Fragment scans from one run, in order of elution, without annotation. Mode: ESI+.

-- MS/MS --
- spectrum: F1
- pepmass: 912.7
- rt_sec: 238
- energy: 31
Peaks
316.2 = 15
596.4 = 17
708.4 = 100
709.4 = 53
720.5 = 18
792.6 = 18
803.2 = 31
804.3 = 20
805.4 = 14
853.5 = 21
855.1 = 13
857.4 = 18
867.2 = 15
879.2 = 16
887.3 = 21
888.3 = 16
889.4 = 18
891.1 = 20
893.2 = 14
894.4 = 21
897.2 = 18
902.5 = 22

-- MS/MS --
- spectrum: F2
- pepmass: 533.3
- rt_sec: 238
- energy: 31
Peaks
177.1 = 6
199.0 = 4
207.5 = 7
221.1 = 10
229.5 = 17
243.0 = 5
251.6 = 19
265.0 = 5
273.5 = 22
295.1 = 5
295.7 = 12
309.1 = 4
317.5 = 7
339.4 = 3
353.1 = 3
471.6 = 4
472.3 = 4
480.8 = 16
502.8 = 13
515.7 = 12
516.3 = 100
524.7 = 5

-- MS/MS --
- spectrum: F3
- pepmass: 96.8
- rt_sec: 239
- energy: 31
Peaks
55.0 = 35
69.1 = 100
79.2 = 55

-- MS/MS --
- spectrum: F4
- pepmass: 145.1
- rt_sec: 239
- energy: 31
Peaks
85.1 = 100
86.1 = 7
99.1 = 2
103.1 = 5
127.0 = 48

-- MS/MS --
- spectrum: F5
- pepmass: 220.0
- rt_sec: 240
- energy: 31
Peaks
90.2 = 2
121.2 = 3
126.2 = 21
135.1 = 2
137.2 = 2
159.1 = 3
160.1 = 2
173.1 = 5
176.1 = 3
177.1 = 6
178.2 = 3
184.2 = 4
187.1 = 5
188.1 = 5
189.1 = 3
190.0 = 2
191.0 = 5
192.1 = 4
201.2 = 24
202.2 = 100
203.1 = 99
205.1 = 4

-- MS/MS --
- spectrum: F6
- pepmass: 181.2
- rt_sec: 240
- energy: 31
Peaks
132.3 = 4
133.2 = 58
134.1 = 100
135.1 = 24
149.0 = 20
160.9 = 3
162.0 = 4
163.0 = 8

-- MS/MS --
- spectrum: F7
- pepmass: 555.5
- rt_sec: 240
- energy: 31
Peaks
177.1 = 9
199.1 = 8
207.5 = 9
221.0 = 15
229.6 = 20
243.0 = 7
251.6 = 29
265.0 = 9
273.6 = 20
295.5 = 17
309.1 = 6
317.6 = 12
339.4 = 5
353.1 = 6
449.8 = 4
471.5 = 5
493.5 = 6
502.8 = 20
516.1 = 4
524.9 = 21
538.1 = 100
538.8 = 38

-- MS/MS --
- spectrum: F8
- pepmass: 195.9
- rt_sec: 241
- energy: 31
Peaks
89.1 = 3
133.1 = 2
134.2 = 4
135.2 = 4
137.1 = 4
149.1 = 4
150.1 = 3
151.2 = 3
154.1 = 9
163.2 = 23
164.0 = 100
167.1 = 3
177.0 = 8
178.1 = 11
179.1 = 3
181.6 = 2

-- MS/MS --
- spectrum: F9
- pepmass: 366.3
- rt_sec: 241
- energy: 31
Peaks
246.2 = 2
264.2 = 10
292.2 = 5
293.3 = 7
305.3 = 4
320.3 = 100
321.3 = 22
322.3 = 7

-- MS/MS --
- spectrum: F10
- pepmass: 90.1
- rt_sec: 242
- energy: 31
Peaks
57.2 = 3
61.9 = 15
72.1 = 100
73.1 = 6

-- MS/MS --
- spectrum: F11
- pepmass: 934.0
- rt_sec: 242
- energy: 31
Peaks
718.4 = 33
822.6 = 31
831.2 = 56
832.8 = 50
861.6 = 32
874.1 = 35
875.9 = 76
876.7 = 32
881.6 = 66
882.7 = 41
884.8 = 38
887.4 = 41
889.1 = 60
904.6 = 63
905.9 = 79
910.8 = 34
911.6 = 60
912.5 = 31
914.1 = 34
914.8 = 61
915.8 = 100
922.1 = 37

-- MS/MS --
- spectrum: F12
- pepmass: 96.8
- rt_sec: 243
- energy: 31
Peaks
55.0 = 38
67.0 = 18
69.1 = 100
79.3 = 63
80.1 = 13
97.2 = 9

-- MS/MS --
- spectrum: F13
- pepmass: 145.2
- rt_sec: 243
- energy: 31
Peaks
85.1 = 100
86.1 = 6
99.1 = 3
103.2 = 5
127.1 = 48

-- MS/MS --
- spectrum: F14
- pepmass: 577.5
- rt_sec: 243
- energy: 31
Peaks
177.1 = 8
199.1 = 6
221.2 = 16
229.6 = 13
243.1 = 10
251.5 = 18
265.1 = 8
273.5 = 19
295.4 = 14
309.0 = 5
317.5 = 9
339.6 = 6
353.1 = 7
471.5 = 6
515.7 = 8
516.6 = 6
524.6 = 11
538.0 = 6
546.7 = 15
547.4 = 5
559.5 = 8
560.3 = 100

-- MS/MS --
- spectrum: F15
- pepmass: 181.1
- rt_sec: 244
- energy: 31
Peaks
132.2 = 4
133.2 = 64
134.1 = 100
135.1 = 23
149.0 = 16
160.9 = 2
162.0 = 4
163.0 = 6

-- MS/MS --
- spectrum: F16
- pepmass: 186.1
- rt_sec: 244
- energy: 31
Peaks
88.1 = 4
110.1 = 74
111.1 = 6
123.2 = 6
125.2 = 4
126.2 = 7
138.1 = 6
139.1 = 14
140.2 = 10
141.1 = 4
143.1 = 7
149.1 = 5
151.1 = 6
153.0 = 9
154.0 = 14
157.1 = 16
158.1 = 5
159.1 = 3
167.1 = 100
168.1 = 34
169.0 = 37
170.0 = 7

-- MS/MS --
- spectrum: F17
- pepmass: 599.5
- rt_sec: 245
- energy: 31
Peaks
177.0 = 7
199.2 = 6
221.2 = 17
229.6 = 14
243.2 = 10
251.5 = 23
265.0 = 7
273.6 = 26
295.5 = 18
309.1 = 7
317.6 = 8
339.5 = 6
353.1 = 5
449.6 = 5
524.7 = 6
537.5 = 6
538.4 = 7
546.7 = 18
568.7 = 19
569.5 = 7
581.6 = 9
582.4 = 100

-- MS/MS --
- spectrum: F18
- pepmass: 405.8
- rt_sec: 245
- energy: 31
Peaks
388.4 = 2
394.3 = 100

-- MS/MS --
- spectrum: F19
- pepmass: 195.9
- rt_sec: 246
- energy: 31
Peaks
89.1 = 2
133.1 = 3
134.1 = 11
135.2 = 9
137.1 = 4
138.2 = 3
139.1 = 2
149.2 = 3
150.1 = 2
151.2 = 13
152.2 = 3
154.2 = 7
163.3 = 19
164.0 = 100
167.1 = 4
168.2 = 3
177.1 = 10
178.1 = 9
179.0 = 3

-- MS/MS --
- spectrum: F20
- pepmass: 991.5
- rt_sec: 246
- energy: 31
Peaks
794.3 = 21
845.9 = 23
875.7 = 24
878.3 = 28
918.8 = 24
924.2 = 40
928.7 = 39
930.5 = 22
933.4 = 27
947.2 = 21
951.0 = 34
953.6 = 29
956.9 = 44
958.2 = 37
959.1 = 40
960.0 = 35
962.3 = 36
968.0 = 42
969.3 = 64
972.9 = 100
974.7 = 47
977.5 = 41

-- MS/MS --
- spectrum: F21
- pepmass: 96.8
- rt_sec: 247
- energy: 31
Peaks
55.1 = 60
57.3 = 7
68.5 = 18
69.1 = 65
70.1 = 19
79.0 = 100
82.1 = 10

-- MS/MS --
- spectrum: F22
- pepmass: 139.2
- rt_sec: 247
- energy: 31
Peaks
69.1 = 100
70.1 = 3
83.1 = 10
95.1 = 6
97.2 = 5
121.1 = 22
139.2 = 5

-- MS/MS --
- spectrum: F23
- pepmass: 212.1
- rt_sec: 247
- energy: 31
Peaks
193.1 = 7
194.5 = 11
195.1 = 100

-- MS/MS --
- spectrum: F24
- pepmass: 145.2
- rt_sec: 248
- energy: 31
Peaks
85.1 = 100
86.1 = 6
99.1 = 3
103.2 = 5
127.0 = 44

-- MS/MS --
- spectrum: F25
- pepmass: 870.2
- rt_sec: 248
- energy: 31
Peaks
520.4 = 33
713.3 = 27
718.5 = 75
736.9 = 16
768.9 = 23
795.6 = 17
803.5 = 39
811.2 = 27
812.2 = 84
831.4 = 100
832.8 = 35
838.2 = 25
845.8 = 20
846.7 = 27
847.7 = 35
848.7 = 35
849.9 = 18
850.8 = 25
852.1 = 72
853.4 = 22
854.4 = 47
855.2 = 37

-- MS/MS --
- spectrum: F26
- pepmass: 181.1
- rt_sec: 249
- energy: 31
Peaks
132.3 = 5
133.1 = 60
134.1 = 100
135.1 = 22
149.0 = 27
160.9 = 2
162.0 = 4
163.1 = 6

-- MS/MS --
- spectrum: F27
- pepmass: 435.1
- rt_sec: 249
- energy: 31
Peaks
423.6 = 100

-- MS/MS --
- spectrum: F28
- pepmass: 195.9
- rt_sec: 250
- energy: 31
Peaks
89.2 = 3
133.1 = 3
134.1 = 76
135.1 = 38
136.1 = 5
137.1 = 5
138.2 = 3
149.2 = 3
150.1 = 2
151.1 = 5
153.1 = 3
154.2 = 8
163.2 = 19
164.0 = 100
167.1 = 2
168.2 = 2
177.1 = 12
178.1 = 13
179.1 = 3

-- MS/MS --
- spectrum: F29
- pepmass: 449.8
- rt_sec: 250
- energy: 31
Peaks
438.3 = 100

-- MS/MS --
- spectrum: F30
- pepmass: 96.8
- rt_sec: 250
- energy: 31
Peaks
55.2 = 51
69.1 = 100
79.1 = 62

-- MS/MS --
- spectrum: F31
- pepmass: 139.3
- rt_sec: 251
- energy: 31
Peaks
69.1 = 80
70.2 = 2
81.1 = 3
83.0 = 14
93.2 = 4
95.2 = 9
96.3 = 2
97.1 = 7
107.0 = 20
111.2 = 5
121.1 = 100
122.2 = 4
125.1 = 4
139.1 = 8

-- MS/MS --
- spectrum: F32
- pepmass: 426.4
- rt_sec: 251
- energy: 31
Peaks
306.2 = 2
324.3 = 9
352.3 = 3
353.3 = 2
365.3 = 4
380.3 = 100
381.3 = 24
382.3 = 15
383.4 = 3

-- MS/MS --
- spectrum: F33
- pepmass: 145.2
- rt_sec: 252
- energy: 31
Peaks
85.1 = 100
86.1 = 7
99.2 = 2
103.1 = 5
127.1 = 45

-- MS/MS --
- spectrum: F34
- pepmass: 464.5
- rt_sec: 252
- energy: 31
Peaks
453.0 = 100

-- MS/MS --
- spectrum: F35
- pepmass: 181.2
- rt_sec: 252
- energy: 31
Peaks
132.3 = 4
133.2 = 55
134.1 = 100
135.1 = 20
149.0 = 17
162.0 = 4
163.1 = 4

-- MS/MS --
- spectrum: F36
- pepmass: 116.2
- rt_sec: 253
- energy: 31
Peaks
70.1 = 100
84.1 = 12

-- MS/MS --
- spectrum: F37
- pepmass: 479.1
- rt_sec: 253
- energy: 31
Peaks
251.5 = 2
320.4 = 3
467.7 = 100

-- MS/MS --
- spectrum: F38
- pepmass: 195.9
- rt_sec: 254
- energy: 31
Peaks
89.1 = 4
133.1 = 3
134.1 = 8
135.1 = 5
137.2 = 6
138.1 = 2
149.1 = 4
150.1 = 3
151.0 = 4
153.1 = 3
154.1 = 10
161.1 = 2
163.3 = 21
164.0 = 100
167.1 = 4
168.1 = 2
177.1 = 12
178.1 = 14
179.1 = 4

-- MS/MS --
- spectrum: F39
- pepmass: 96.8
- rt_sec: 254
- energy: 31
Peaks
55.1 = 60
67.3 = 4
68.3 = 8
69.2 = 100
79.1 = 57
97.0 = 25

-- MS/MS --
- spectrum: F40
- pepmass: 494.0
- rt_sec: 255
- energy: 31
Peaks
221.2 = 2
229.6 = 2
251.5 = 2
273.6 = 3
291.3 = 2
295.4 = 2
305.9 = 3
320.4 = 2
335.1 = 3
364.3 = 2
482.3 = 100
483.6 = 2

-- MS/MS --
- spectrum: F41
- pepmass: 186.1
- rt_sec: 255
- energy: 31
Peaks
86.2 = 34
109.3 = 5
110.1 = 100
111.2 = 11
112.2 = 17
123.1 = 6
126.2 = 13
129.2 = 6
139.2 = 13
140.1 = 11
141.0 = 7
143.1 = 7
149.1 = 7
151.2 = 5
153.0 = 10
154.0 = 20
157.0 = 19
158.1 = 6
167.1 = 100
168.2 = 45
169.0 = 44
170.1 = 13

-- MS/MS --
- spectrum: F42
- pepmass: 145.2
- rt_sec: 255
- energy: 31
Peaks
85.1 = 100
86.1 = 6
103.2 = 4
127.1 = 44

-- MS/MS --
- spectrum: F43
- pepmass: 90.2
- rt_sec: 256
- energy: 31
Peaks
61.3 = 4
62.0 = 13
72.0 = 100
73.2 = 5

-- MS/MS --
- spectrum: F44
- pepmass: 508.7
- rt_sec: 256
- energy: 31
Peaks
221.0 = 2
229.6 = 2
251.6 = 3
273.5 = 2
295.4 = 2
305.9 = 3
320.6 = 4
335.2 = 4
349.8 = 3
364.5 = 2
379.0 = 2
488.0 = 2
497.1 = 100

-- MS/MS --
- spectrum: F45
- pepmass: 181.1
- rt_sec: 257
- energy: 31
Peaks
132.3 = 5
133.2 = 62
134.1 = 100
135.1 = 22
149.0 = 22
161.2 = 2
162.0 = 4
163.1 = 5

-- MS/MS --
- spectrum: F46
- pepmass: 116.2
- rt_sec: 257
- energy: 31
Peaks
70.1 = 100
84.1 = 11

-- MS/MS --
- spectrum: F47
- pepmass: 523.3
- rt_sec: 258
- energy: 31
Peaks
221.2 = 3
229.7 = 4
243.2 = 2
251.7 = 4
273.6 = 4
291.2 = 2
295.6 = 2
305.9 = 6
320.4 = 4
329.7 = 2
335.3 = 5
349.6 = 3
364.4 = 3
393.7 = 2
488.1 = 5
502.8 = 3
511.7 = 100
512.8 = 2

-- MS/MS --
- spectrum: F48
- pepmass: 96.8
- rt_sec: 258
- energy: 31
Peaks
55.1 = 77
69.0 = 100
79.2 = 69
97.0 = 5

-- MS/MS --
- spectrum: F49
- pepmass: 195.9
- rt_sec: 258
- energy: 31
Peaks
133.1 = 2
134.1 = 2
135.1 = 2
137.1 = 5
139.1 = 4
151.1 = 3
153.2 = 2
154.2 = 6
163.9 = 100
167.0 = 2
177.0 = 8
178.0 = 9
179.1 = 8

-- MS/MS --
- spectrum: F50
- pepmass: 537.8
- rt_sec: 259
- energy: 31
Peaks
199.1 = 3
221.1 = 4
229.6 = 5
243.1 = 3
251.5 = 6
265.0 = 3
273.6 = 6
285.6 = 3
291.1 = 4
300.4 = 5
305.9 = 5
314.9 = 3
317.5 = 3
320.5 = 6
335.2 = 5
344.1 = 3
349.9 = 3
496.4 = 2
502.7 = 4
517.4 = 4
520.3 = 5
526.3 = 100

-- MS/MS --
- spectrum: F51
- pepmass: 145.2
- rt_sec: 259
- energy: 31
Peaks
85.1 = 100
86.1 = 6
99.1 = 2
103.1 = 5
127.1 = 46

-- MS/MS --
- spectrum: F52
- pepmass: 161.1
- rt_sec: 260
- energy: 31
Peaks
87.1 = 100
129.1 = 3

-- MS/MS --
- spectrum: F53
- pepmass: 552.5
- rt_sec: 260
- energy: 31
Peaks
221.1 = 7
229.6 = 5
251.7 = 6
265.1 = 4
273.7 = 6
291.1 = 5
295.4 = 6
300.3 = 5
305.8 = 7
317.6 = 3
320.6 = 6
335.1 = 8
349.8 = 4
364.5 = 5
379.2 = 3
393.8 = 3
511.6 = 3
517.4 = 6
526.4 = 4
532.1 = 7
541.0 = 100
542.0 = 3

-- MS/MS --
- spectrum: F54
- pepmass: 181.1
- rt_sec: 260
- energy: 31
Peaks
133.1 = 66
134.1 = 100
135.1 = 32
145.1 = 2
149.0 = 17
161.0 = 2
162.0 = 4
163.1 = 14

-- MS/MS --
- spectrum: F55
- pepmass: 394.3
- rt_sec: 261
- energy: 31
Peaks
152.2 = 2
162.1 = 2
173.1 = 22
174.0 = 2
208.1 = 22
209.2 = 3
229.2 = 2
239.2 = 10
257.1 = 17
258.2 = 3
274.2 = 24
275.2 = 7
292.2 = 27
293.2 = 4
302.2 = 14
303.1 = 4
320.2 = 10
331.3 = 14
332.2 = 3
348.2 = 100
349.2 = 24
376.2 = 4

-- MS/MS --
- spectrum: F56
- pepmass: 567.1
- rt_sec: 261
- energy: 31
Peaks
199.2 = 4
221.2 = 6
229.6 = 7
243.1 = 4
251.5 = 10
265.1 = 4
273.6 = 9
291.1 = 6
295.5 = 7
300.2 = 5
305.8 = 8
317.5 = 4
320.4 = 10
329.4 = 4
335.1 = 9
349.8 = 5
364.4 = 5
408.5 = 4
526.3 = 6
532.0 = 7
546.8 = 6
555.7 = 100

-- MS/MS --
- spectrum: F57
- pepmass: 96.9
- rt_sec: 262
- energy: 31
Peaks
55.2 = 77
64.8 = 10
67.3 = 24
68.2 = 13
69.2 = 100
79.2 = 26
97.0 = 21

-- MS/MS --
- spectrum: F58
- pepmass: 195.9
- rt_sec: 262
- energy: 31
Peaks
133.1 = 3
134.1 = 3
135.2 = 2
137.1 = 6
138.1 = 2
149.1 = 3
150.2 = 3
151.1 = 3
153.1 = 2
154.1 = 8
163.3 = 17
164.1 = 100
167.1 = 3
168.1 = 3
177.1 = 9
178.1 = 12
179.1 = 4
181.7 = 2

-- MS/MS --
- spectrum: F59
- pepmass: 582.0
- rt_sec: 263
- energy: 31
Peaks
199.1 = 4
221.1 = 7
229.6 = 9
251.7 = 10
265.1 = 5
273.6 = 9
285.4 = 5
291.2 = 6
295.5 = 9
300.1 = 4
305.8 = 8
317.6 = 6
320.5 = 11
335.1 = 9
349.9 = 9
364.4 = 7
379.2 = 6
393.9 = 4
541.0 = 6
546.8 = 12
561.5 = 12
570.4 = 100

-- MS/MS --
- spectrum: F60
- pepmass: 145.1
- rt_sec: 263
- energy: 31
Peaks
85.1 = 100
86.1 = 7
99.2 = 3
103.2 = 5
127.1 = 46

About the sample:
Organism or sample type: Rattus norvegicus
Instrument: Thermo Q Exactive Orbitrap
Material: brain tissue
Method: positive mode, reversed phase C18-PFP
Run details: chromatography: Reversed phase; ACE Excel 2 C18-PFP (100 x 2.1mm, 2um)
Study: Cocaine administration and withdrawal
Repository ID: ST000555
